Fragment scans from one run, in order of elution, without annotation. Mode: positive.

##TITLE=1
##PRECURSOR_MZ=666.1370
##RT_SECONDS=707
663.9415	1000
663.4433	909
663.6926	704
447.2957	573
438.2879	504
664.4544	484
525.3505	430
563.3748	420
409.2687	410
186.1251	405
664.6211	405
664.1912	383
475.2889	373
533.3290	341
505.3333	326
651.7634	323
467.8184	299
467.3139	291
496.8241	257
554.8763	249
215.1399	247
117.0929	244
233.1752	242
496.3251	237
429.2802	225
525.8489	220
351.2208	217
621.4198	210

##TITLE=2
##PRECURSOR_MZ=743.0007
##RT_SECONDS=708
525.3519	1000
409.2653	776
371.2428	720
737.4971	711
467.3006	657
380.2502	618
525.8489	555
146.0946	550
438.2847	550
447.2931	499
496.3300	493
583.3979	479
117.0934	456
679.4692	442
409.7702	422
599.5104	414
612.4165	399
342.2157	385
496.8369	385
554.3679	380
505.3261	360
133.0856	348
554.8715	346
351.2246	340
438.7921	340
741.4269	340
215.1496	337
612.9167	329

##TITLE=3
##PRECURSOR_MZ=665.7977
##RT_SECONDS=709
663.9396	1000
663.6879	973
663.4409	708
664.1934	416
551.3294	397
495.2715	366
438.2841	359
496.3297	354
186.1285	282
215.1431	280
447.2926	266
409.2714	210
467.3183	210
313.1999	198
389.2572	194
563.3719	192
608.3953	187
481.3140	184
438.7979	179
475.2884	175
505.3363	172
351.2247	163
621.4328	155
591.3757	139
124.0768	137
554.3696	136
467.8028	132
168.1093	131

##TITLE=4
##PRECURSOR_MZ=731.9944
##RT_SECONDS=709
496.3316	1000
380.2422	962
117.0900	829
554.3742	794
124.0783	762
525.3542	702
380.7494	691
583.3968	645
447.2955	610
438.2887	607
409.2639	588
679.4550	580
554.8743	558
389.2514	556
467.3091	521
186.1268	482
621.4220	466
525.8570	431
438.7888	409
409.7637	404
505.3322	396
233.1756	371
687.4443	371
545.3638	352
193.1130	350
102.0702	347
322.2091	347
400.2643	347

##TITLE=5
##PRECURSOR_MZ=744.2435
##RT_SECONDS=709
744.2381	1000
409.2731	191
380.2454	138
467.3088	131
186.1221	122
438.2905	108
525.3495	104
737.4930	104
380.7518	99
554.3673	94
447.2953	94
612.4188	92
563.3747	89
351.2245	85
496.3333	79
679.4434	78
273.1889	77
621.4220	74
496.8323	74
663.4708	68
554.8746	67
351.7284	65
732.9863	65
371.2393	64
641.4242	63
400.2568	61
102.0681	58
600.5110	58

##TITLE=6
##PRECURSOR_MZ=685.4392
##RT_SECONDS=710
685.4385	1000
409.2672	25
380.2441	20
438.2875	12
505.3385	11
621.4264	10
563.3762	10
389.2538	10
553.3383	9
117.0932	9
683.3741	9
438.7859	8
186.1234	8
609.3978	8
400.2635	8
175.1336	7
554.8695	7
525.3539	7
322.2084	7
525.8466	6
244.1672	6
496.2677	6
380.7471	6
679.4550	6
467.3090	6
342.2151	6
429.2848	6
665.4498	6

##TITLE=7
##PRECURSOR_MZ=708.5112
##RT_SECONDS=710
607.3928	1000
551.3322	882
663.4542	767
495.2688	691
664.4573	421
552.3348	400
608.3954	356
496.2688	151
665.4641	117
409.2688	87
609.3937	83
313.2014	51
438.7891	48
439.1992	46
525.3557	45
351.2230	45
247.8330	45
554.3533	45
554.8604	45
389.2506	40
496.8308	38
621.4161	36
525.8547	36
467.8143	34
291.2313	34
124.0833	33
175.1301	30
440.2126	30

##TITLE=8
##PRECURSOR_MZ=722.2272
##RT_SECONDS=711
685.4371	1000
722.2270	329
686.4420	261
551.3303	145
663.4556	115
607.3934	111
495.2680	74
608.3984	55
552.3286	49
438.2842	46
409.2694	45
664.4593	44
554.3672	39
563.3754	38
467.3064	37
525.3490	37
389.2530	34
380.2484	32
496.3298	31
409.7739	30
351.2261	27
117.0905	27
467.8085	27
496.8316	27
447.2928	26
496.2741	25
583.3913	25
146.0945	24

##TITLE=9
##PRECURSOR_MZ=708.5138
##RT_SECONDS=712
607.3939	1000
551.3300	994
663.4545	844
495.2687	791
664.4600	505
608.3939	423
552.3305	362
496.2710	329
439.2025	213
665.4576	124
438.2858	86
609.3896	79
146.0941	79
467.3028	76
380.2495	76
525.3550	73
583.3928	70
553.3344	64
409.2764	63
168.1071	61
447.2968	61
679.4573	60
563.3794	56
497.2745	53
389.2509	53
708.5157	53
409.7655	50
706.4758	48

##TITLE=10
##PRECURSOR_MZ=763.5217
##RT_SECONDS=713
101.0715	1000
496.3316	143
722.2166	103
722.7274	102
389.2490	97
168.1119	95
117.0898	90
721.9783	90
409.2680	80
737.5067	79
102.0737	70
554.3645	64
525.3578	60

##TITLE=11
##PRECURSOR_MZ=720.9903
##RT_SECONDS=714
685.4295	1000
409.2681	843
583.3931	738
467.3077	661
447.2906	653
525.3504	640
467.8151	609
380.2479	599
380.7523	565
389.2505	553
583.8932	537
496.3245	527
124.0816	496
612.4070	468
438.2906	460
505.3304	452
351.2253	450
621.4177	447
148.9979	445
554.3699	442
679.4651	442
641.4354	417
554.8793	368
186.1245	360
438.7871	360
351.7219	344
342.2200	326
175.1354	321

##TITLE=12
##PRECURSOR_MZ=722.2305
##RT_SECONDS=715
722.2252	1000
685.4327	176
409.2686	139
380.2493	138
438.2855	135
447.2935	115
467.3113	112
496.3282	110
525.3455	105
505.3311	100
371.2432	96
554.3716	94
679.4620	88
621.4225	86
380.7472	77
563.3737	76
583.8939	75
389.2583	67
351.2245	64
409.7643	62
102.0669	58
525.8549	58
175.1317	58
117.0894	56
438.7861	56
583.3975	54
554.8821	53
429.2853	52

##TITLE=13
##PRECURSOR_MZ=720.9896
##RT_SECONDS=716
447.2955	1000
467.3101	849
438.2868	761
380.2444	710
525.3560	697
146.0932	575
409.7718	569
679.4641	540
409.2645	508
148.9967	441
583.3936	434
496.3270	412
429.2860	399
685.4357	399
505.3407	396
583.8931	394
496.8386	380
554.3760	367
342.2179	333
389.2525	333
410.2688	330
438.7933	303
186.1205	301
458.2993	298
313.1964	295
247.8298	274
467.8093	263
525.8542	261

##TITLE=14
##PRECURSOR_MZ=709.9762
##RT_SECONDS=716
438.2869	1000
409.2709	963
380.2475	888
496.3267	870
607.3890	870
612.4091	839
525.3488	784
679.4631	716
525.8500	657
583.3914	634
563.3737	608
447.2937	601
146.0962	582
551.3217	560
663.4565	560
467.2990	545
496.8354	492
190.1208	478
409.7709	478
389.2547	444
164.0919	425
707.4669	414
467.8076	407
495.2700	399
215.1446	340
157.1069	332
554.3857	332
554.8821	328

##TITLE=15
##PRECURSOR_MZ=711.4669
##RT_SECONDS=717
711.4706	1000
438.2909	148
467.3094	139
409.2635	137
447.2973	99
554.3715	95
554.8668	95
525.3503	88
351.2264	85
505.3357	80
380.2504	78
496.3314	73
563.3721	71
313.1968	62
583.3929	62
409.7721	61
439.2915	60
679.4559	59
146.0942	53
467.8124	53
389.2490	52
622.4153	52
342.2192	50
612.4178	50
438.7894	48
583.8917	47
448.2985	46
186.1245	46

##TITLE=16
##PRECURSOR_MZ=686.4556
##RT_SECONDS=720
686.4518	1000
684.8386	262
380.2464	184
409.2643	172
621.4221	144
438.2915	142
467.3118	141
671.1160	125
177.1139	94
313.1883	94
497.3344	91
408.2633	88
505.3377	87
99.0801	86
684.6375	86
683.3782	84
389.2520	80
157.1251	78
583.3988	78
563.3813	77
423.2628	75
452.3004	74
186.1270	68
447.2997	68
670.7777	67
168.1073	66
481.3021	63
533.3160	63

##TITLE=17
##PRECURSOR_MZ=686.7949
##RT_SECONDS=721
686.7968	1000
409.2643	142
685.0466	86
496.8329	85
684.9545	77
684.8378	76
380.2440	73
583.3917	69
679.4565	68
685.2372	63
438.2905	63
467.3070	63
447.2984	61
505.3326	60
510.3269	59
481.3072	59
467.8091	54
554.8751	52
157.1227	50
621.4232	50
496.3275	49
671.1111	49
394.2465	48
215.1487	43
438.7868	43
525.3430	41
429.2901	39
417.2428	38

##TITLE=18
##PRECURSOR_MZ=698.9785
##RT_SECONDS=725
496.3291	1000
679.4633	864
409.2656	831
124.0800	777
447.2936	744
409.7706	611
467.3054	587
554.3666	496
380.2452	488
438.2885	488
583.8976	488
563.3883	483
233.1724	467
554.8735	426
612.4181	409
389.2529	405
505.3307	388
577.5224	376
351.2230	368
467.8128	364
525.3546	364
696.8477	347
697.0724	347
696.4713	335
186.1222	326
697.4183	322
496.8376	314

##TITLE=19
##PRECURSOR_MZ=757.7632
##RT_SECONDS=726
755.4534	1000
737.4982	287
438.2867	268
679.4663	261
389.2557	240
124.0809	216
467.3040	216
380.2464	208
525.3495	205
496.3300	199
409.2727	180
380.7498	175
505.3410	163
554.3703	135
563.3892	135
342.2232	123
525.8561	118
563.3608	115
117.0878	108
400.2662	108
186.1204	106
447.2938	106
738.5024	106
612.4202	105

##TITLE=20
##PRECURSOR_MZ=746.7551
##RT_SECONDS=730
409.2676	1000
117.0913	979
438.2878	869
583.3932	677
554.3770	627
496.3373	589
525.3561	571
380.2514	546
737.5110	542
496.8324	536
505.3368	514
621.4200	493
438.7886	479
313.1988	447
124.0814	440
467.3127	433
146.0894	415
342.2123	397
371.2459	397
389.2495	383
726.2311	383
409.7694	330
487.3212	319
744.4807	316
612.4131	312
186.1214	302
410.2743	298
190.1246	280

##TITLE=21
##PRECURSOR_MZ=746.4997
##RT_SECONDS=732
409.2700	1000
496.3355	860
186.1240	856
525.3509	737
146.0950	725
380.2449	709
438.2867	673
117.0910	657
124.0830	605
467.3127	585
505.3371	585
679.4643	518
467.8142	494
447.2914	490
342.2175	478
744.4913	470
563.3771	466
148.9949	418
583.3921	418
612.4105	395
409.7703	390
351.2265	375
190.1203	354
699.9753	351
743.4854	343
133.0864	339
525.8533	335
197.1123	319

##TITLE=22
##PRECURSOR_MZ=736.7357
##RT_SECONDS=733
736.7382	1000
438.2875	149
409.2665	143
447.2868	113
146.0952	102
467.3060	95
554.3761	90
505.3423	86
583.3915	85
496.3316	80
409.7648	77
380.2428	72
389.2488	72
583.8945	68
438.7870	65
554.8732	63
351.2234	59
525.3477	59
525.8516	58
467.7968	57
186.1238	56
679.4443	56
563.3726	52
621.4125	50
496.8392	48
102.0670	47
400.2566	47
117.0923	44

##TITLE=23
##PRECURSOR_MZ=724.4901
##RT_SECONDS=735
721.4684	1000
438.2918	963
380.2523	936
447.2942	931
148.9942	915
409.2705	877
685.4374	809
621.4109	776
525.3536	729
467.8137	718
505.3346	675
117.0888	612
496.3309	575
721.9745	575
583.4030	553
679.4615	537
409.7674	532
721.5218	521
563.3749	505
124.0812	489
380.7480	479
686.4471	473
583.8847	463
496.8318	458
177.1209	436
371.2427	431
448.2867	415
641.4343	415

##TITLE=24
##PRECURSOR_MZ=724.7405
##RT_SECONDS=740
409.2637	1000
148.9983	843
467.3036	834
721.4768	695
186.1216	690
685.4391	664
525.3519	610
621.4178	596
554.3598	583
447.2877	547
313.1946	542
146.0926	538
380.2547	529
583.3903	507
438.2895	493
679.4498	471
554.8729	466
168.1042	439
487.3261	426
467.8140	417
496.3324	386
389.2521	381
670.4608	381
721.9661	381
497.3326	368
505.3394	363
612.9089	354
409.7637	341

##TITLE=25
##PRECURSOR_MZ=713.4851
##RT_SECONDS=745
711.4323	1000
409.2697	188
467.3103	163
438.2895	152
525.8489	133
496.3246	126
496.8391	96
505.3385	95
380.2494	90
467.8127	90
612.4201	77
380.7488	73
583.9020	72
525.3507	68
389.2455	67
554.3831	67

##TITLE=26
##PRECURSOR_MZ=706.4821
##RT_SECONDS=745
706.4827	1000
703.7173	726
703.9705	601
703.4686	512
704.2222	339
704.4686	215
496.3331	125
583.3969	84
563.3734	83
447.2921	81
525.3521	78
704.7090	73
186.1238	70
467.8090	70
409.2679	67
621.4174	65
117.0929	64
467.3027	62
380.2447	58
505.3386	55
525.8526	48
131.0887	46
244.1695	45
409.7691	45
389.2482	44
496.8289	43
591.3769	43
124.0807	42

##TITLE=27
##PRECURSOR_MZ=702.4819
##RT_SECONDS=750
525.3567	1000
438.2893	763
699.4625	637
525.8464	633
467.3187	563
409.2601	559
679.4588	559
698.9464	555
389.2539	498
554.3639	469
505.3320	441
447.2923	420
380.2498	408
429.2771	367
496.3401	355
700.4562	335
409.7748	331

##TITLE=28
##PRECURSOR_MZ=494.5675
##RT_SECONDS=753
494.5668	1000
491.2984	54

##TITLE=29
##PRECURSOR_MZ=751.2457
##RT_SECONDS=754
751.2436	1000
409.2663	152
749.5110	91
467.3091	90
148.9978	88
380.2442	86
583.3990	76
438.2872	71
342.2217	67
496.3388	63
583.9034	59
313.2013	57
679.4702	53
554.3777	51
215.1430	49
117.0898	48
526.3514	46
737.4990	46
331.2160	44
670.4642	44
438.7883	41
612.4176	41
467.8045	40
380.7503	39
627.5266	39
273.1767	39
389.2424	39
564.3780	39

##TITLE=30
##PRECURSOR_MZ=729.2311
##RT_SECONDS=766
729.2371	1000
725.8281	771
726.1634	649
725.4982	386
726.5021	350
148.9980	219
727.4709	168
727.5185	165
726.8332	153
685.4406	133
409.2646	128
525.3550	113
438.2816	108
583.3826	108
686.4380	107
727.4069	105
447.2946	91
409.7756	89
554.8857	85
496.3302	83
389.2485	83
727.1553	76
467.3078	74
583.8977	71
670.4578	70
331.2087	68
679.4589	68
579.5341	64

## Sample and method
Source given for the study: food metagenome
Acquired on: maXis
Preparation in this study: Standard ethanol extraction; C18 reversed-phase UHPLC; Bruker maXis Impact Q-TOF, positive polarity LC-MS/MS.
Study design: Global FoodOmics survey of metabolites in many fruits and vegetables, extracted with ethanol. Each run is a different food item, with no experimental treatment groups, plus blanks and a standard mix.
Material: mushroom
Treatment: cooked
Method: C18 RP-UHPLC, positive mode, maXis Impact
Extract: ethanol
Dataset: GFOP - Food - Plate12 fruit vegetable
Tags: Global FoodOmics, food, fruit, vegetable, GFOP, metabolome
Accession: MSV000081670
